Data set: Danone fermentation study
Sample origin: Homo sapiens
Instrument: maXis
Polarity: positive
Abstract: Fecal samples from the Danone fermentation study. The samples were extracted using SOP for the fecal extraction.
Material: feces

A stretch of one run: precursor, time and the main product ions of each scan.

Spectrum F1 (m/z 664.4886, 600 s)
**Big peaks (over 33%)** 81.0309 99.0815 117.0907 175.1300 186.1248 215.1426 244.1640 267.1783 273.1908 409.2700 467.3140 505.3336 563.3813 660.8036 661.4509
**Mid-size peaks (8 to 33%)** 255.1578 380.7465 621.4077

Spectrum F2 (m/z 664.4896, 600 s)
**Big peaks (over 33%)** 117.0895 215.1497 233.1737 247.8290 248.1626 273.1837 286.8600 325.2185 371.2362 380.2443 389.2540 438.2903 447.2923 467.3115 505.3300 563.3773 621.4169 660.4674

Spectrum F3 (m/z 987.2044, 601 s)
**Big peaks (over 33%)** 87.0432 987.2059
**Mid-size peaks (8 to 33%)** 99.0793 117.0895 175.1337 233.1710 389.2492 505.3338 563.3754 621.4186 679.4594 737.4968 795.5402 853.5887 911.6393 965.6246 965.6685 966.1621

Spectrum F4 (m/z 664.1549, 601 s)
**Big peaks (over 33%)** 87.0448 117.0891 175.1300 186.1243 215.1444 247.8316 267.1756 286.8579 305.8734 325.2188 389.2512 409.7744 438.2849 467.3072 505.3312 563.3782 564.3789 621.4142

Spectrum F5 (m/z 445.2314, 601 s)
**Big peaks (over 33%)** 443.3307 445.2368
**Small peaks (up to 8%)** 80.9513 89.0581 101.0669 107.9654 117.9598 140.9781 192.9073 218.9195 255.1255 277.0528 314.3491 315.1093 389.1648 390.1718 399.2169 400.2362

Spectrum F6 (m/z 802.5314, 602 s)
**Big peaks (over 33%)** 800.5530 802.5355
**Mid-size peaks (8 to 33%)** 87.0427 117.0886 158.9625 229.1451 337.0990 744.1558 798.8900 799.2268 799.5381 799.6433 800.8630 800.9268
**Small peaks (up to 8%)** 481.8197 745.8453 783.8734 797.0593

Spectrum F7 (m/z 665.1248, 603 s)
**Big peaks (over 33%)** 87.0454 99.0784 117.0903 175.1317 186.1230 215.1423 244.1662 247.8277 267.1760 305.8778 325.2143 438.2888 447.2964 496.3282 525.3493 621.4210 663.4673 665.1213

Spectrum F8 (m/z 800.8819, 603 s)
**Big peaks (over 33%)** 87.0430 229.1465 233.1742 287.1884 797.7875 800.8837
**Mid-size peaks (8 to 33%)** 135.0979 287.6943 291.2217 337.1062 356.7030 386.9910 533.4364 742.5177 760.5188 762.5177 797.5485 798.6857

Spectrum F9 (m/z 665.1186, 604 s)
**Big peaks (over 33%)** 81.0311 99.0789 117.0915 175.1316 186.1255 215.1461 247.8312 248.1659 267.1765 286.8555 305.8711 325.2188 371.2427 389.2518 447.2931 505.3322 563.3730 621.4139

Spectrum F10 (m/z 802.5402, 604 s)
**Big peaks (over 33%)** 800.5535 802.5438
**Mid-size peaks (8 to 33%)** 87.0437 170.0878 186.1276 316.2026 390.2879 487.3228 501.3141 637.1038 735.4575 759.5168 799.2299 799.5118 799.5811 800.7158 800.8716 800.9235

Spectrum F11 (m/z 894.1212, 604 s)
**Big peaks (over 33%)** 894.1235
**Mid-size peaks (8 to 33%)** 101.0954 117.0930 157.1231 229.1545 337.1007 461.7851 549.2177 621.4092 639.9568 727.9835 795.5416 806.5336 835.5615 891.1609 891.6484 892.1608 892.6150

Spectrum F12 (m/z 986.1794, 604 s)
**Big peaks (over 33%)** 87.0428 986.1857
**Mid-size peaks (8 to 33%)** 81.0302 99.0791 117.0903 175.1290 215.1433 505.3347 563.3738 621.4133 679.4661 737.4984 795.5454 853.5790 965.6643 966.1609 983.7203 984.2153
